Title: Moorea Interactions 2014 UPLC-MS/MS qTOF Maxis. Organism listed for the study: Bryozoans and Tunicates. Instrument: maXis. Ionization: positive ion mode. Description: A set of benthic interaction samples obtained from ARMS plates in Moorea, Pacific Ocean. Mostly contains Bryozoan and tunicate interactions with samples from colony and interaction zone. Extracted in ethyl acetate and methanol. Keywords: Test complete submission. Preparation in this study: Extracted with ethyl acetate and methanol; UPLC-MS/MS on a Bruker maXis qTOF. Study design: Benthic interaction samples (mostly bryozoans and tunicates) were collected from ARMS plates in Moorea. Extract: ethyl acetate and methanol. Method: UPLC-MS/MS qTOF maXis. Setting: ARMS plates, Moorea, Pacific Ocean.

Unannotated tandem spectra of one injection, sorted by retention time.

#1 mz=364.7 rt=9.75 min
mz & Abundance \\
57.5 & 42.3 \\
73.0 & 45.4 \\
90.8 & 50.5 \\
104.9 & 45.4 \\
107.9 & 41.2 \\
130.9 & 41.2 \\
132.9 & 39.2 \\
133.9 & 36.1 \\
144.9 & 42.3 \\
158.7 & 100.0 \\
159.9 & 37.1 \\
178.8 & 36.1 \\
180.8 & 46.4 \\
185.6 & 50.5 \\
222.9 & 43.3 \\
223.8 & 47.4 \\
226.6 & 53.6 \\
304.7 & 46.4 \\
362.6 & 41.2 \\
362.6 & 58.7 \\
364.6 & 52.5 \\
364.8 & 58.7 \\

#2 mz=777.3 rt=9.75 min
mz & Abundance \\
123.6 & 25.0 \\
130.1 & 34.5 \\
158.9 & 28.5 \\
167.7 & 28.5 \\
174.8 & 25.0 \\
183.8 & 100.0 \\
226.6 & 44.5 \\
246.9 & 27.5 \\
304.7 & 45.5 \\
384.7 & 37.0 \\
386.7 & 81.0 \\
391.7 & 47.5 \\
408.6 & 29.0 \\
582.5 & 27.0 \\
597.6 & 37.5 \\
617.6 & 27.0 \\
621.6 & 24.5 \\
717.4 & 34.0 \\
734.4 & 29.5 \\
773.3 & 29.0 \\
774.3 & 42.5 \\
777.4 & 30.5 \\

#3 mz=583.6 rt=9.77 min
mz & Abundance \\
137.8 & 14.2 \\
158.7 & 18.1 \\
226.6 & 24.2 \\
242.5 & 14.8 \\
255.9 & 35.8 \\
283.8 & 18.1 \\
283.8 & 21.6 \\
297.8 & 16.5 \\
300.8 & 14.5 \\
311.8 & 14.8 \\
330.7 & 15.2 \\
398.3 & 15.2 \\
417.7 & 15.5 \\
454.5 & 14.8 \\
549.9 & 15.2 \\
565.7 & 14.5 \\
576.4 & 14.8 \\
580.5 & 22.6 \\
580.5 & 26.1 \\
581.5 & 19.4 \\
583.5 & 27.7 \\
583.6 & 100.0 \\

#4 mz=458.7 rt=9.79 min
mz & Abundance \\
139.9 & 15.1 \\
158.7 & 11.8 \\
168.8 & 13.0 \\
186.6 & 15.4 \\
222.8 & 12.4 \\
232.7 & 16.6 \\
234.8 & 17.2 \\
241.5 & 14.8 \\
250.4 & 14.2 \\
254.7 & 14.5 \\
256.7 & 12.1 \\
276.7 & 15.1 \\
287.6 & 13.0 \\
287.7 & 12.1 \\
362.0 & 13.9 \\
388.6 & 13.3 \\
413.7 & 12.7 \\
440.2 & 13.0 \\
440.6 & 12.4 \\
456.7 & 39.6 \\
458.5 & 23.1 \\
458.7 & 100.0 \\

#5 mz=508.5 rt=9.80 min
mz & Abundance \\
61.5 & 24.2 \\
144.7 & 28.6 \\
192.8 & 24.9 \\
234.8 & 24.9 \\
252.5 & 25.5 \\
255.9 & 27.3 \\
302.7 & 28.6 \\
318.7 & 28.0 \\
334.7 & 25.5 \\
370.6 & 100.0 \\
371.6 & 25.5 \\
371.6 & 35.4 \\
386.5 & 29.8 \\
396.6 & 54.7 \\
397.6 & 26.1 \\
400.6 & 26.1 \\
462.6 & 36.6 \\
504.5 & 31.1 \\
505.5 & 45.9 \\
506.5 & 57.2 \\
508.4 & 26.1 \\
508.5 & 60.9 \\

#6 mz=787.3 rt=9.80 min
mz & Abundance \\
128.8 & 23.6 \\
181.3 & 24.8 \\
183.8 & 100.0 \\
184.8 & 31.2 \\
226.6 & 41.6 \\
234.8 & 20.8 \\
301.6 & 21.6 \\
310.4 & 26.0 \\
362.3 & 20.8 \\
390.7 & 23.6 \\
596.1 & 20.8 \\
631.5 & 22.4 \\
704.4 & 26.0 \\
709.4 & 24.8 \\
727.4 & 23.2 \\
744.3 & 25.6 \\
783.3 & 30.4 \\
784.4 & 24.0 \\
784.4 & 34.4 \\
784.4 & 22.0 \\
785.3 & 81.6 \\
787.3 & 96.4 \\

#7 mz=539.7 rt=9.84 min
mz & Abundance \\
46.0 & 7.9 \\
87.1 & 10.1 \\
123.4 & 10.1 \\
132.9 & 8.6 \\
148.6 & 9.1 \\
166.9 & 8.8 \\
180.2 & 9.5 \\
183.8 & 9.5 \\
195.4 & 8.3 \\
235.7 & 8.8 \\
250.1 & 8.3 \\
255.9 & 62.6 \\
256.9 & 14.0 \\
282.8 & 23.6 \\
283.8 & 10.1 \\
283.8 & 25.7 \\
284.8 & 13.3 \\
310.8 & 89.6 \\
311.8 & 16.7 \\
343.1 & 11.7 \\
503.5 & 8.6 \\
539.7 & 100.0 \\

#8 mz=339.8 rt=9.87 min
mz & Abundance \\
54.6 & 24.4 \\
94.9 & 21.2 \\
101.9 & 20.2 \\
103.9 & 27.5 \\
106.9 & 7.8 \\
115.9 & 21.2 \\
122.9 & 19.2 \\
129.9 & 14.5 \\
134.8 & 25.4 \\
136.6 & 21.8 \\
138.9 & 19.2 \\
199.9 & 17.6 \\
211.8 & 23.3 \\
214.9 & 11.9 \\
224.0 & 20.2 \\
227.9 & 20.7 \\
241.9 & 22.3 \\
257.8 & 22.8 \\
268.7 & 22.3 \\
326.7 & 21.2 \\
336.7 & 20.2 \\
339.8 & 100.0 \\

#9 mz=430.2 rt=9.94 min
mz & Abundance \\
79.5 & 10.7 \\
105.6 & 10.9 \\
105.8 & 12.1 \\
123.8 & 10.4 \\
148.8 & 11.4 \\
158.7 & 48.6 \\
159.7 & 11.4 \\
165.8 & 11.8 \\
226.6 & 100.0 \\
226.6 & 12.1 \\
295.6 & 11.6 \\
310.8 & 13.5 \\
312.7 & 11.4 \\
318.7 & 12.6 \\
386.7 & 11.8 \\
427.5 & 11.6 \\
428.6 & 18.2 \\
428.6 & 10.4 \\
428.7 & 27.0 \\
430.5 & 12.3 \\
430.5 & 21.1 \\
430.6 & 21.3 \\

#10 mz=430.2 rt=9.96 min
mz & Abundance \\
47.7 & 11.0 \\
68.2 & 12.5 \\
85.0 & 12.8 \\
86.3 & 11.5 \\
121.7 & 12.8 \\
132.8 & 11.5 \\
141.4 & 14.4 \\
158.7 & 100.0 \\
164.8 & 12.0 \\
172.9 & 11.0 \\
176.0 & 12.3 \\
176.8 & 13.1 \\
217.8 & 14.1 \\
226.6 & 11.7 \\
293.7 & 11.0 \\
323.9 & 14.6 \\
364.7 & 13.8 \\
370.6 & 11.2 \\
398.8 & 12.0 \\
419.8 & 11.2 \\
427.6 & 11.0 \\
428.6 & 11.0 \\

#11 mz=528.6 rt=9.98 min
mz & Abundance \\
69.7 & 4.2 \\
137.8 & 5.0 \\
138.8 & 4.3 \\
164.7 & 4.4 \\
187.9 & 4.5 \\
194.7 & 4.4 \\
262.8 & 5.3 \\
274.8 & 4.6 \\
310.8 & 5.2 \\
414.6 & 5.2 \\
444.7 & 5.4 \\
446.7 & 4.9 \\
459.7 & 5.7 \\
472.6 & 5.1 \\
483.9 & 4.4 \\
512.4 & 5.2 \\
518.5 & 5.2 \\
525.4 & 4.5 \\
525.6 & 4.8 \\
526.5 & 7.1 \\
526.6 & 24.6 \\
528.6 & 100.0 \\

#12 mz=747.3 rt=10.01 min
mz & Abundance \\
51.1 & 13.5 \\
74.9 & 12.9 \\
97.2 & 11.9 \\
124.8 & 13.2 \\
131.8 & 15.2 \\
139.8 & 14.0 \\
155.8 & 14.2 \\
158.7 & 14.7 \\
183.8 & 51.0 \\
232.7 & 14.2 \\
270.5 & 13.5 \\
276.8 & 12.4 \\
308.9 & 13.2 \\
312.7 & 12.4 \\
336.4 & 15.5 \\
366.7 & 31.0 \\
687.4 & 15.7 \\
715.8 & 12.2 \\
743.4 & 17.0 \\
744.3 & 26.7 \\
745.4 & 19.8 \\
747.3 & 100.0 \\

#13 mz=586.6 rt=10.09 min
mz & Abundance \\
158.7 & 25.5 \\
216.6 & 45.5 \\
226.6 & 36.5 \\
243.5 & 37.5 \\
288.8 & 23.0 \\
299.8 & 23.0 \\
339.5 & 23.0 \\
360.6 & 24.0 \\
384.7 & 28.0 \\
416.7 & 28.5 \\
443.2 & 32.5 \\
480.0 & 24.0 \\
486.6 & 26.0 \\
568.5 & 31.0 \\
582.4 & 26.5 \\
582.5 & 31.0 \\
583.4 & 23.0 \\
583.5 & 23.0 \\
583.6 & 61.5 \\
584.5 & 73.0 \\
584.5 & 60.0 \\
586.5 & 100.0 \\

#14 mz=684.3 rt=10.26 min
mz & Abundance \\
77.0 & 30.5 \\
99.9 & 33.7 \\
106.9 & 29.5 \\
114.6 & 24.7 \\
139.8 & 25.8 \\
144.9 & 24.7 \\
276.7 & 33.7 \\
306.7 & 26.8 \\
324.8 & 29.0 \\
433.7 & 24.7 \\
444.5 & 24.7 \\
524.6 & 26.8 \\
531.6 & 29.0 \\
531.7 & 32.1 \\
541.6 & 69.5 \\
639.5 & 74.8 \\
644.1 & 25.8 \\
682.4 & 37.4 \\
682.4 & 30.0 \\
682.5 & 31.1 \\
684.3 & 100.0 \\
684.5 & 73.1 \\

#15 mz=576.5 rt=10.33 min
mz & Abundance \\
77.3 & 12.2 \\
102.1 & 13.5 \\
172.8 & 11.9 \\
195.4 & 14.7 \\
214.8 & 13.5 \\
219.7 & 10.5 \\
226.6 & 20.3 \\
243.5 & 10.0 \\
263.8 & 11.2 \\
271.3 & 11.0 \\
357.1 & 15.2 \\
370.5 & 12.6 \\
462.5 & 10.7 \\
464.3 & 10.3 \\
466.8 & 12.4 \\
500.6 & 10.3 \\
572.5 & 11.5 \\
573.5 & 11.5 \\
574.5 & 19.6 \\
574.5 & 12.9 \\
576.4 & 17.8 \\
576.5 & 100.0 \\

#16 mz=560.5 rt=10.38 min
mz & Abundance \\
47.6 & 19.4 \\
63.4 & 21.1 \\
84.4 & 21.9 \\
99.9 & 19.4 \\
119.4 & 24.3 \\
168.8 & 24.7 \\
200.6 & 21.5 \\
218.2 & 21.9 \\
226.6 & 51.8 \\
228.6 & 23.1 \\
233.9 & 20.2 \\
267.5 & 21.1 \\
356.6 & 44.1 \\
448.6 & 28.3 \\
449.6 & 34.8 \\
513.5 & 19.8 \\
540.6 & 23.1 \\
556.6 & 53.4 \\
557.6 & 52.6 \\
558.6 & 66.0 \\
560.5 & 34.4 \\
560.5 & 100.0 \\

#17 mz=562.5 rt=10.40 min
mz & Abundance \\
106.9 & 18.9 \\
126.9 & 17.8 \\
158.7 & 37.5 \\
226.6 & 100.0 \\
240.8 & 17.1 \\
257.8 & 31.8 \\
275.8 & 20.5 \\
283.8 & 20.5 \\
362.7 & 18.2 \\
418.6 & 18.2 \\
427.7 & 18.6 \\
443.5 & 17.8 \\
448.6 & 34.1 \\
525.7 & 18.9 \\
558.6 & 30.7 \\
558.6 & 22.7 \\
559.7 & 17.1 \\
560.4 & 17.1 \\
560.5 & 51.6 \\
560.6 & 24.2 \\
562.5 & 79.6 \\
562.5 & 90.9 \\

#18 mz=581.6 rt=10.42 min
mz & Abundance \\
135.1 & 14.2 \\
136.8 & 12.7 \\
150.9 & 12.4 \\
174.6 & 13.0 \\
174.7 & 13.3 \\
206.7 & 13.9 \\
224.7 & 14.2 \\
226.6 & 26.5 \\
252.8 & 15.3 \\
282.8 & 14.7 \\
294.7 & 20.7 \\
489.7 & 16.5 \\
514.4 & 13.0 \\
563.9 & 13.6 \\
576.9 & 13.3 \\
577.6 & 13.0 \\
578.4 & 13.0 \\
578.5 & 15.0 \\
581.4 & 13.6 \\
581.4 & 13.0 \\
581.6 & 100.0 \\
581.9 & 17.4 \\

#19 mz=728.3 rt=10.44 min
mz & Abundance \\
88.9 & 10.1 \\
95.7 & 11.1 \\
123.8 & 8.6 \\
143.6 & 9.5 \\
226.6 & 19.2 \\
351.7 & 8.1 \\
364.7 & 11.1 \\
450.5 & 8.7 \\
586.6 & 11.8 \\
587.6 & 9.7 \\
657.5 & 18.1 \\
658.5 & 14.5 \\
658.5 & 9.3 \\
660.4 & 100.0 \\
661.4 & 31.9 \\
662.4 & 23.7 \\
684.3 & 15.4 \\
685.3 & 9.7 \\
725.5 & 14.8 \\
726.2 & 8.3 \\
726.5 & 9.5 \\
728.4 & 11.2 \\

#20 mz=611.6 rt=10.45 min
mz & Abundance \\
112.0 & 14.0 \\
134.8 & 22.1 \\
174.7 & 13.7 \\
202.7 & 12.6 \\
218.8 & 11.7 \\
226.6 & 14.0 \\
241.7 & 14.5 \\
279.9 & 12.0 \\
282.8 & 12.0 \\
283.8 & 12.3 \\
310.8 & 35.2 \\
311.8 & 13.7 \\
327.8 & 30.4 \\
540.5 & 13.1 \\
552.6 & 12.0 \\
607.4 & 13.7 \\
608.5 & 12.6 \\
609.5 & 22.1 \\
611.4 & 13.7 \\
611.5 & 13.7 \\
611.6 & 100.0 \\
611.9 & 13.1 \\

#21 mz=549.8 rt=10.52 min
mz & Abundance \\
107.9 & 9.4 \\
120.9 & 10.6 \\
122.9 & 14.7 \\
151.8 & 9.9 \\
162.8 & 9.9 \\
164.7 & 9.4 \\
192.8 & 10.8 \\
226.6 & 16.8 \\
262.7 & 12.7 \\
282.8 & 9.4 \\
294.6 & 10.1 \\
298.4 & 10.4 \\
319.7 & 10.4 \\
336.6 & 10.1 \\
342.7 & 12.4 \\
479.6 & 10.8 \\
480.5 & 10.8 \\
528.5 & 10.1 \\
529.1 & 10.8 \\
546.4 & 10.4 \\
546.6 & 10.4 \\
549.7 & 100.0 \\

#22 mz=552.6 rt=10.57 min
mz & Abundance \\
51.1 & 9.1 \\
108.9 & 48.2 \\
118.0 & 10.4 \\
123.8 & 8.9 \\
136.8 & 10.4 \\
148.1 & 8.7 \\
152.8 & 13.6 \\
154.8 & 9.6 \\
159.6 & 11.0 \\
180.8 & 100.0 \\
181.8 & 15.9 \\
194.8 & 9.1 \\
198.7 & 15.3 \\
290.7 & 9.5 \\
292.7 & 8.9 \\
314.7 & 10.4 \\
378.7 & 11.2 \\
549.7 & 36.5 \\
550.5 & 21.9 \\
550.8 & 38.5 \\
552.4 & 11.2 \\
552.6 & 10.8 \\

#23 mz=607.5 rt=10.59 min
mz & Abundance \\
163.8 & 11.9 \\
164.8 & 11.6 \\
226.6 & 11.4 \\
279.7 & 12.8 \\
306.7 & 11.4 \\
328.8 & 11.4 \\
348.7 & 13.1 \\
361.7 & 10.9 \\
364.7 & 11.6 \\
390.6 & 13.6 \\
402.6 & 11.1 \\
402.7 & 12.6 \\
416.6 & 10.9 \\
473.6 & 11.4 \\
542.7 & 11.6 \\
569.5 & 12.1 \\
570.6 & 12.1 \\
575.5 & 11.1 \\
604.4 & 12.3 \\
604.5 & 19.5 \\
605.6 & 11.6 \\
607.4 & 100.0 \\

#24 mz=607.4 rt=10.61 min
mz & Abundance \\
71.8 & 21.6 \\
134.8 & 21.2 \\
269.5 & 19.4 \\
273.7 & 25.7 \\
278.7 & 18.9 \\
279.9 & 19.4 \\
291.7 & 21.2 \\
291.8 & 20.3 \\
310.8 & 39.6 \\
311.8 & 22.1 \\
325.8 & 19.4 \\
378.6 & 20.3 \\
442.5 & 19.8 \\
476.5 & 23.4 \\
536.7 & 18.0 \\
542.9 & 17.6 \\
603.5 & 19.4 \\
604.4 & 30.6 \\
605.4 & 18.9 \\
605.5 & 20.7 \\
605.9 & 36.0 \\
607.4 & 100.0 \\

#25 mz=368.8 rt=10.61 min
mz & Abundance \\
55.3 & 50.5 \\
104.9 & 40.2 \\
108.9 & 58.7 \\
118.9 & 90.7 \\
132.9 & 84.5 \\
134.9 & 66.0 \\
144.9 & 43.3 \\
146.8 & 48.5 \\
146.8 & 39.2 \\
146.9 & 100.0 \\
147.6 & 40.2 \\
149.0 & 38.1 \\
160.9 & 91.7 \\
172.9 & 45.4 \\
206.9 & 43.3 \\
214.8 & 38.1 \\
242.8 & 40.2 \\
258.8 & 50.5 \\
286.8 & 38.1 \\
329.6 & 47.4 \\
365.6 & 48.5 \\
365.7 & 38.1 \\

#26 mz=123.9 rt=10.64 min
mz & Abundance \\
54.4 & 49.0 \\
92.9 & 28.4 \\
105.9 & 46.1 \\
106.9 & 46.1 \\
107.2 & 15.7 \\
120.9 & 36.3 \\
121.9 & 100.0 \\

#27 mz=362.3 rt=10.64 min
mz & Abundance \\
90.8 & 37.8 \\
124.4 & 32.8 \\
158.7 & 39.0 \\
177.8 & 23.7 \\
188.3 & 25.4 \\
224.7 & 20.3 \\
226.6 & 99.4 \\
227.6 & 28.2 \\
229.5 & 18.6 \\
255.7 & 20.9 \\
262.7 & 31.1 \\
275.7 & 16.9 \\
300.7 & 23.7 \\
359.6 & 16.4 \\
359.7 & 31.1 \\
359.8 & 20.3 \\
360.6 & 24.3 \\
360.7 & 100.0 \\
360.7 & 58.2 \\
362.6 & 20.9 \\
362.6 & 18.1 \\
362.7 & 25.4 \\

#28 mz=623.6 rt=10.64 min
mz & Abundance \\
176.4 & 29.7 \\
226.6 & 46.6 \\
261.8 & 29.1 \\
283.3 & 27.0 \\
283.8 & 34.4 \\
284.6 & 29.1 \\
296.3 & 33.8 \\
310.3 & 27.0 \\
310.8 & 33.1 \\
311.8 & 31.8 \\
320.7 & 27.0 \\
335.8 & 26.3 \\
339.8 & 75.7 \\
340.8 & 38.5 \\
357.8 & 31.1 \\
598.3 & 33.1 \\
620.4 & 72.9 \\
620.6 & 37.2 \\
620.9 & 39.2 \\
621.4 & 28.4 \\
622.1 & 31.1 \\
623.6 & 100.0 \\

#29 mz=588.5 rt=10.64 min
mz & Abundance \\
136.8 & 42.1 \\
158.9 & 38.6 \\
190.9 & 68.4 \\
244.8 & 37.7 \\
264.8 & 39.5 \\
282.8 & 81.6 \\
288.8 & 37.7 \\
384.6 & 40.4 \\
416.1 & 39.5 \\
460.0 & 40.4 \\
473.6 & 51.8 \\
474.5 & 57.0 \\
489.1 & 41.2 \\
500.7 & 43.0 \\
528.6 & 38.6 \\
529.6 & 44.7 \\
584.5 & 47.4 \\
584.6 & 47.4 \\
585.5 & 67.5 \\
586.5 & 100.0 \\
586.6 & 51.8 \\
588.5 & 72.8 \\

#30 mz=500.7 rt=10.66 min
mz & Abundance \\
90.8 & 22.0 \\
116.7 & 19.4 \\
122.9 & 27.2 \\
141.9 & 29.3 \\
158.7 & 49.7 \\
200.8 & 18.8 \\
208.7 & 19.4 \\
226.6 & 21.5 \\
248.8 & 24.1 \\
260.2 & 20.4 \\
266.7 & 18.8 \\
308.3 & 18.3 \\
388.6 & 17.8 \\
402.6 & 18.8 \\
402.6 & 21.5 \\
418.6 & 21.5 \\
438.7 & 20.9 \\
440.7 & 18.8 \\
469.5 & 17.3 \\
498.7 & 19.4 \\
500.4 & 20.4 \\
500.7 & 100.0 \\

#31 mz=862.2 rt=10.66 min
mz & Abundance \\
60.6 & 22.9 \\
124.8 & 20.6 \\
155.8 & 17.4 \\
158.7 & 25.7 \\
220.8 & 20.2 \\
272.7 & 19.7 \\
276.7 & 21.1 \\
308.6 & 22.0 \\
310.6 & 16.5 \\
537.4 & 17.4 \\
558.1 & 16.5 \\
694.4 & 17.4 \\
802.3 & 17.9 \\
857.2 & 24.8 \\
858.2 & 39.5 \\
858.3 & 32.6 \\
858.3 & 17.4 \\
859.4 & 18.3 \\
859.9 & 16.5 \\
860.2 & 57.8 \\
862.2 & 100.0 \\
862.4 & 17.9 \\

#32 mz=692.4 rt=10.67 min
mz & Abundance \\
98.9 & 18.4 \\
122.8 & 18.4 \\
136.9 & 19.1 \\
162.8 & 17.6 \\
246.8 & 17.6 \\
286.5 & 15.6 \\
313.8 & 18.8 \\
325.8 & 18.4 \\
393.6 & 15.6 \\
395.6 & 17.2 \\
419.6 & 18.8 \\
488.0 & 18.0 \\
488.8 & 20.3 \\
498.3 & 16.0 \\
515.6 & 15.6 \\
538.7 & 17.2 \\
560.5 & 17.2 \\
689.5 & 23.8 \\
690.4 & 28.1 \\
690.4 & 25.8 \\
692.3 & 15.2 \\
692.4 & 100.0 \\

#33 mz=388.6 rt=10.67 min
mz & Abundance \\
133.9 & 22.9 \\
194.8 & 30.6 \\
214.8 & 35.0 \\
237.1 & 23.6 \\
250.7 & 19.7 \\
254.7 & 30.6 \\
259.4 & 29.9 \\
264.7 & 18.5 \\
290.8 & 19.1 \\
293.8 & 18.5 \\
296.8 & 28.7 \\
318.7 & 19.7 \\
321.7 & 17.2 \\
330.7 & 21.6 \\
332.6 & 19.1 \\
352.7 & 20.4 \\
386.6 & 19.1 \\
386.6 & 14.0 \\
386.7 & 33.8 \\
386.8 & 14.6 \\
388.6 & 19.7 \\
388.6 & 100.0 \\

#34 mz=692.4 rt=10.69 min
mz & Abundance \\
157.9 & 19.4 \\
188.2 & 17.2 \\
190.9 & 18.6 \\
205.8 & 15.4 \\
218.6 & 20.1 \\
234.8 & 16.5 \\
278.8 & 16.1 \\
287.6 & 15.8 \\
288.7 & 15.4 \\
293.8 & 15.4 \\
310.8 & 17.9 \\
325.8 & 17.6 \\
325.8 & 15.4 \\
363.4 & 15.8 \\
419.6 & 15.4 \\
446.6 & 21.5 \\
456.1 & 16.5 \\
537.7 & 30.1 \\
683.7 & 16.5 \\
690.5 & 16.8 \\
692.3 & 20.1 \\
692.4 & 100.0 \\

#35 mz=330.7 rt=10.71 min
mz & Abundance \\
149.9 & 23.3 \\
167.3 & 3.4 \\
192.9 & 30.8 \\
196.7 & 26.7 \\
207.8 & 32.2 \\
238.8 & 42.5 \\
248.8 & 30.8 \\
285.5 & 26.7 \\
327.6 & 13.7 \\
330.6 & 24.0 \\
330.7 & 100.0 \\
331.1 & 8.9 \\

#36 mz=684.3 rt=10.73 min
mz & Abundance \\
58.1 & 19.1 \\
96.9 & 19.8 \\
132.8 & 17.0 \\
238.8 & 17.0 \\
319.7 & 17.3 \\
324.8 & 32.5 \\
374.7 & 17.7 \\
530.6 & 17.0 \\
541.6 & 18.4 \\
542.6 & 36.0 \\
554.6 & 18.7 \\
574.5 & 24.0 \\
614.5 & 25.1 \\
668.7 & 20.1 \\
680.5 & 22.6 \\
680.5 & 21.9 \\
681.5 & 19.1 \\
682.3 & 20.1 \\
682.4 & 21.2 \\
682.5 & 30.4 \\
682.5 & 22.6 \\
684.3 & 100.0 \\

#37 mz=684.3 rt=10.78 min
mz & Abundance \\
156.8 & 14.3 \\
163.7 & 13.4 \\
208.2 & 16.1 \\
216.6 & 16.1 \\
266.7 & 14.9 \\
324.8 & 29.5 \\
334.7 & 27.8 \\
334.8 & 14.3 \\
363.7 & 13.7 \\
368.3 & 12.8 \\
464.5 & 14.9 \\
486.7 & 13.1 \\
496.4 & 13.1 \\
541.7 & 13.4 \\
575.2 & 14.3 \\
626.5 & 13.4 \\
636.6 & 13.7 \\
682.5 & 19.1 \\
682.6 & 29.5 \\
684.3 & 100.0 \\
684.4 & 17.6 \\
684.5 & 37.0 \\

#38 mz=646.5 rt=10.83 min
mz & Abundance \\
120.9 & 35.4 \\
174.7 & 32.9 \\
220.8 & 26.8 \\
242.5 & 48.2 \\
250.1 & 29.9 \\
258.2 & 26.8 \\
261.8 & 40.2 \\
279.8 & 29.3 \\
280.5 & 29.3 \\
332.7 & 28.7 \\
451.3 & 28.7 \\
472.5 & 28.1 \\
531.6 & 26.8 \\
575.4 & 28.7 \\
598.4 & 28.1 \\
642.5 & 38.4 \\
642.5 & 30.5 \\
642.6 & 26.8 \\
644.5 & 42.1 \\
646.4 & 34.2 \\
646.4 & 29.3 \\
646.5 & 100.0 \\

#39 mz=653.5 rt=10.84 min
mz & Abundance \\
69.1 & 18.6 \\
76.9 & 18.2 \\
77.2 & 17.8 \\
158.7 & 34.5 \\
164.5 & 16.7 \\
168.8 & 16.7 \\
196.7 & 18.2 \\
197.8 & 21.7 \\
226.6 & 50.0 \\
242.5 & 38.8 \\
243.5 & 17.1 \\
246.7 & 19.8 \\
305.5 & 19.8 \\
379.3 & 22.9 \\
482.5 & 17.1 \\
520.6 & 17.1 \\
537.4 & 17.8 \\
584.6 & 30.6 \\
617.8 & 21.3 \\
650.4 & 26.0 \\
650.6 & 20.5 \\
653.5 & 100.0 \\

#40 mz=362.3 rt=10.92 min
mz & Abundance \\
56.7 & 11.9 \\
158.7 & 100.0 \\
159.0 & 9.9 \\
159.7 & 14.8 \\
214.8 & 11.6 \\
226.6 & 29.6 \\
230.8 & 12.5 \\
265.7 & 10.1 \\
275.7 & 11.3 \\
278.2 & 10.1 \\
300.7 & 11.3 \\
304.7 & 12.8 \\
328.7 & 13.3 \\
342.6 & 12.8 \\
343.7 & 9.9 \\
356.9 & 14.8 \\
359.8 & 12.8 \\
360.6 & 15.9 \\
360.6 & 24.1 \\
360.7 & 37.1 \\
362.6 & 20.9 \\
362.7 & 17.4 \\

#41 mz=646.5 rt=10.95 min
mz & Abundance \\
109.6 & 18.0 \\
186.8 & 16.9 \\
218.5 & 17.7 \\
260.2 & 21.6 \\
262.8 & 18.0 \\
279.8 & 28.2 \\
307.7 & 23.5 \\
310.4 & 16.1 \\
352.3 & 22.4 \\
372.7 & 18.0 \\
375.4 & 24.7 \\
377.6 & 18.0 \\
378.5 & 20.8 \\
472.5 & 19.6 \\
478.1 & 18.0 \\
519.7 & 17.3 \\
544.5 & 17.3 \\
642.5 & 49.4 \\
643.5 & 76.5 \\
644.4 & 34.1 \\
644.5 & 20.0 \\
646.5 & 100.0 \\

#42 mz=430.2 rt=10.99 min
mz & Abundance \\
57.8 & 10.2 \\
87.1 & 11.2 \\
90.8 & 20.1 \\
158.7 & 100.0 \\
159.7 & 8.9 \\
164.8 & 13.6 \\
178.8 & 10.9 \\
226.6 & 17.9 \\
234.8 & 10.7 \\
272.7 & 10.2 \\
310.8 & 10.4 \\
314.6 & 11.2 \\
317.7 & 8.4 \\
332.7 & 10.9 \\
347.0 & 8.4 \\
360.6 & 11.4 \\
364.5 & 10.2 \\
374.7 & 8.7 \\
427.8 & 8.4 \\
428.6 & 10.4 \\
430.6 & 35.2 \\
430.6 & 9.4 \\

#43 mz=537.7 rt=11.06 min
mz & Abundance \\
46.9 & 10.5 \\
108.9 & 7.4 \\
129.4 & 8.7 \\
138.9 & 7.9 \\
165.8 & 7.6 \\
216.6 & 12.7 \\
222.2 & 10.8 \\
249.7 & 7.4 \\
251.9 & 8.2 \\
255.9 & 7.4 \\
263.8 & 100.0 \\
264.8 & 13.2 \\
274.7 & 8.1 \\
281.8 & 21.3 \\
282.8 & 7.9 \\
298.6 & 7.7 \\
363.6 & 8.2 \\
476.5 & 8.2 \\
489.5 & 7.9 \\
489.7 & 7.4 \\
502.7 & 7.7 \\
534.5 & 13.2 \\

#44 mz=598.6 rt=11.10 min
mz & Abundance \\
116.9 & 14.8 \\
132.8 & 14.1 \\
141.1 & 15.4 \\
148.9 & 16.7 \\
226.6 & 34.8 \\
233.7 & 17.7 \\
237.9 & 15.1 \\
238.7 & 15.1 \\
262.8 & 15.7 \\
282.8 & 25.6 \\
336.5 & 18.4 \\
350.6 & 15.1 \\
390.0 & 15.1 \\
394.6 & 14.8 \\
524.5 & 14.8 \\
594.5 & 14.1 \\
595.5 & 14.4 \\
595.6 & 15.1 \\
596.5 & 17.4 \\
596.6 & 26.6 \\
598.5 & 15.7 \\
598.6 & 100.0 \\

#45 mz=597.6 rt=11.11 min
mz & Abundance \\
94.1 & 17.9 \\
158.7 & 15.5 \\
176.8 & 15.2 \\
194.3 & 15.2 \\
206.8 & 15.2 \\
220.8 & 15.2 \\
221.8 & 17.6 \\
222.6 & 19.6 \\
282.8 & 16.2 \\
291.0 & 22.3 \\
360.6 & 14.9 \\
443.6 & 19.6 \\
484.7 & 18.9 \\
487.5 & 15.9 \\
498.0 & 18.2 \\
519.4 & 15.2 \\
559.6 & 15.9 \\
594.4 & 15.2 \\
597.4 & 17.2 \\
597.6 & 100.0 \\
597.9 & 16.9 \\
597.9 & 17.6 \\

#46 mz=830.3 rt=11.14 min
mz & Abundance \\
121.9 & 21.2 \\
151.9 & 17.0 \\
158.7 & 17.0 \\
183.8 & 27.3 \\
212.4 & 17.4 \\
216.6 & 16.7 \\
226.6 & 65.9 \\
235.8 & 17.8 \\
236.7 & 15.9 \\
245.3 & 20.1 \\
279.7 & 20.8 \\
284.4 & 16.3 \\
329.6 & 16.3 \\
352.3 & 40.2 \\
364.6 & 16.7 \\
420.2 & 23.1 \\
558.0 & 19.3 \\
645.5 & 17.4 \\
647.5 & 16.7 \\
715.4 & 16.7 \\
827.3 & 17.4 \\
830.3 & 100.0 \\

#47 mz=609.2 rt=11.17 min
mz & Abundance \\
158.1 & 32.0 \\
179.8 & 46.8 \\
180.8 & 32.5 \\
193.9 & 34.3 \\
220.7 & 37.3 \\
238.7 & 37.9 \\
249.9 & 100.0 \\
258.5 & 37.3 \\
268.6 & 32.0 \\
280.6 & 52.7 \\
281.6 & 43.2 \\
282.8 & 37.9 \\
285.5 & 43.8 \\
298.6 & 52.7 \\
298.8 & 32.0 \\
337.8 & 32.0 \\
354.5 & 70.4 \\
355.5 & 67.4 \\
356.5 & 43.8 \\
400.3 & 47.3 \\
494.5 & 34.3 \\
606.5 & 37.9 \\

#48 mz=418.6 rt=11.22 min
mz & Abundance \\
107.9 & 41.7 \\
122.8 & 41.7 \\
126.8 & 40.7 \\
154.8 & 54.9 \\
172.6 & 46.2 \\
173.7 & 36.3 \\
192.5 & 47.3 \\
194.8 & 56.1 \\
246.7 & 34.1 \\
266.7 & 37.4 \\
290.7 & 41.7 \\
290.8 & 37.4 \\
295.7 & 45.0 \\
344.6 & 44.0 \\
358.6 & 44.0 \\
386.6 & 35.2 \\
400.5 & 39.6 \\
402.6 & 49.5 \\
415.6 & 72.5 \\
416.6 & 50.6 \\
418.5 & 58.3 \\
418.6 & 100.0 \\

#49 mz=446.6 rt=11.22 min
mz & Abundance \\
98.8 & 43.6 \\
106.8 & 38.7 \\
107.8 & 62.1 \\
158.7 & 44.4 \\
170.7 & 35.5 \\
177.0 & 35.5 \\
178.7 & 62.1 \\
189.7 & 47.6 \\
194.3 & 36.3 \\
252.4 & 33.9 \\
262.8 & 35.5 \\
342.7 & 41.9 \\
346.7 & 33.1 \\
346.8 & 46.8 \\
388.6 & 62.1 \\
424.6 & 33.9 \\
443.7 & 42.7 \\
444.5 & 46.0 \\
444.6 & 70.9 \\
444.7 & 73.4 \\
446.6 & 100.0 \\
446.7 & 42.7 \\

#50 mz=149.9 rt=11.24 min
mz & Abundance \\
57.0 & 27.3 \\
58.0 & 23.8 \\
90.3 & 3.5 \\
91.9 & 18.0 \\
112.3 & 14.5 \\
119.1 & 11.6 \\
119.9 & 25.0 \\
120.9 & 8.1 \\
131.9 & 23.8 \\
132.9 & 26.2 \\
133.7 & 19.8 \\
133.9 & 4.7 \\
133.9 & 27.9 \\
134.6 & 7.6 \\
134.9 & 100.0 \\
135.9 & 22.7 \\

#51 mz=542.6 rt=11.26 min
mz & Abundance \\
49.1 & 16.7 \\
85.5 & 11.4 \\
134.8 & 24.5 \\
194.8 & 11.4 \\
195.6 & 9.9 \\
230.6 & 10.7 \\
255.9 & 10.4 \\
256.9 & 15.8 \\
256.9 & 10.2 \\
257.9 & 10.4 \\
276.7 & 10.7 \\
324.7 & 10.9 \\
472.9 & 9.9 \\
510.0 & 13.4 \\
540.5 & 17.5 \\
540.6 & 15.5 \\
540.7 & 10.4 \\
542.3 & 10.7 \\
542.5 & 12.6 \\
542.5 & 12.9 \\
542.6 & 21.6 \\
542.6 & 100.0 \\

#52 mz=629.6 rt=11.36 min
mz & Abundance \\
134.8 & 32.7 \\
136.8 & 29.6 \\
159.7 & 25.9 \\
261.0 & 28.4 \\
297.9 & 26.5 \\
352.4 & 28.4 \\
376.5 & 30.2 \\
386.6 & 31.5 \\
424.6 & 34.6 \\
432.7 & 30.2 \\
557.5 & 27.8 \\
560.5 & 29.6 \\
570.6 & 25.9 \\
625.9 & 25.9 \\
626.4 & 31.5 \\
626.5 & 41.4 \\
626.6 & 75.3 \\
627.5 & 30.2 \\
627.6 & 55.6 \\
629.4 & 32.1 \\
629.5 & 28.4 \\
629.6 & 100.0 \\

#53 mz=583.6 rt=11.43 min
mz & Abundance \\
121.9 & 16.9 \\
220.7 & 15.4 \\
226.6 & 50.1 \\
229.6 & 13.5 \\
242.5 & 17.2 \\
244.8 & 14.5 \\
246.8 & 18.8 \\
269.9 & 16.6 \\
282.8 & 64.0 \\
283.8 & 20.0 \\
297.8 & 19.1 \\
310.8 & 100.0 \\
311.8 & 25.2 \\
311.8 & 14.5 \\
338.8 & 14.5 \\
360.7 & 15.4 \\
429.8 & 13.8 \\
530.7 & 14.5 \\
538.6 & 16.3 \\
557.7 & 14.1 \\
581.6 & 27.7 \\
583.6 & 44.9 \\

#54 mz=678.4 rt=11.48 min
mz & Abundance \\
110.9 & 14.3 \\
158.7 & 29.2 \\
180.8 & 13.7 \\
228.6 & 13.1 \\
230.8 & 15.5 \\
332.7 & 13.7 \\
408.6 & 17.9 \\
414.7 & 12.8 \\
432.1 & 12.8 \\
476.6 & 13.1 \\
519.7 & 26.1 \\
523.6 & 14.9 \\
541.6 & 18.8 \\
550.5 & 19.2 \\
606.4 & 22.8 \\
607.4 & 13.1 \\
608.4 & 13.4 \\
612.6 & 15.8 \\
662.4 & 19.2 \\
675.3 & 14.0 \\
676.4 & 13.4 \\
678.4 & 100.0 \\

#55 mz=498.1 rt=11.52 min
mz & Abundance \\
50.6 & 9.6 \\
90.8 & 12.8 \\
154.3 & 11.5 \\
158.7 & 100.0 \\
158.8 & 11.8 \\
162.8 & 12.6 \\
178.8 & 10.7 \\
225.4 & 12.8 \\
226.6 & 75.1 \\
312.6 & 9.6 \\
333.7 & 12.3 \\
358.7 & 9.6 \\
360.6 & 12.6 \\
380.7 & 12.6 \\
455.5 & 10.7 \\
494.5 & 12.3 \\
495.0 & 10.7 \\
495.5 & 11.8 \\
495.6 & 12.6 \\
496.0 & 13.6 \\
496.5 & 13.6 \\
498.5 & 13.6 \\

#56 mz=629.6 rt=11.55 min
mz & Abundance \\
116.9 & 17.8 \\
126.3 & 17.4 \\
145.8 & 16.3 \\
158.7 & 20.5 \\
226.6 & 50.4 \\
227.6 & 21.2 \\
228.6 & 21.6 \\
252.4 & 18.9 \\
292.7 & 15.9 \\
332.7 & 17.0 \\
362.3 & 24.6 \\
368.3 & 17.4 \\
416.7 & 17.0 \\
420.5 & 19.7 \\
472.7 & 15.9 \\
535.8 & 18.9 \\
562.5 & 19.3 \\
626.5 & 17.4 \\
626.6 & 73.1 \\
627.5 & 21.2 \\
629.6 & 100.0 \\
629.6 & 21.6 \\

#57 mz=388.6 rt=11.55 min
mz & Abundance \\
57.0 & 16.3 \\
87.5 & 18.7 \\
90.9 & 15.3 \\
102.5 & 10.9 \\
107.9 & 16.7 \\
121.8 & 16.7 \\
149.8 & 11.9 \\
178.7 & 13.3 \\
185.8 & 19.0 \\
209.7 & 10.2 \\
231.5 & 11.6 \\
254.6 & 9.2 \\
268.8 & 2.7 \\
295.8 & 12.2 \\
340.6 & 11.9 \\
342.6 & 9.9 \\
356.6 & 14.0 \\
385.8 & 15.0 \\
386.6 & 24.5 \\
388.6 & 23.5 \\
388.6 & 100.0 \\
388.7 & 13.3 \\

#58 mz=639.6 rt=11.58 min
mz & Abundance \\
69.4 & 21.1 \\
122.9 & 18.8 \\
170.8 & 18.8 \\
180.7 & 21.1 \\
226.6 & 64.1 \\
261.7 & 22.9 \\
282.8 & 21.5 \\
296.5 & 18.8 \\
300.6 & 22.9 \\
310.8 & 66.8 \\
311.9 & 19.7 \\
355.8 & 64.6 \\
362.4 & 31.8 \\
383.8 & 23.3 \\
392.5 & 21.1 \\
417.4 & 21.1 \\
434.5 & 23.8 \\
572.5 & 25.1 \\
580.5 & 24.2 \\
635.4 & 19.3 \\
639.4 & 30.5 \\
639.6 & 100.0 \\

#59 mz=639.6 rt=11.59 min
mz & Abundance \\
47.9 & 15.3 \\
226.6 & 33.8 \\
232.7 & 18.1 \\
234.5 & 15.3 \\
242.8 & 13.6 \\
263.9 & 19.2 \\
281.8 & 14.3 \\
290.0 & 18.8 \\
305.2 & 21.9 \\
310.8 & 24.4 \\
318.7 & 16.7 \\
355.8 & 38.0 \\
356.8 & 17.4 \\
398.0 & 15.3 \\
435.6 & 16.0 \\
437.5 & 14.6 \\
554.1 & 15.0 \\
568.1 & 13.9 \\
577.7 & 14.3 \\
582.6 & 21.3 \\
637.6 & 14.3 \\
639.6 & 100.0 \\

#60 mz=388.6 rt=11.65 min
mz & Abundance \\
96.9 & 13.8 \\
154.7 & 13.8 \\
178.7 & 14.2 \\
188.7 & 16.1 \\
188.7 & 14.9 \\
208.4 & 10.7 \\
251.7 & 13.0 \\
261.7 & 10.7 \\
261.7 & 12.6 \\
263.2 & 16.1 \\
275.7 & 10.3 \\
289.7 & 19.2 \\
328.6 & 18.4 \\
328.7 & 11.5 \\
330.6 & 13.4 \\
330.7 & 16.9 \\
344.7 & 18.4 \\
352.6 & 13.0 \\
372.7 & 13.8 \\
386.6 & 14.6 \\
386.6 & 34.5 \\
388.6 & 100.0 \\
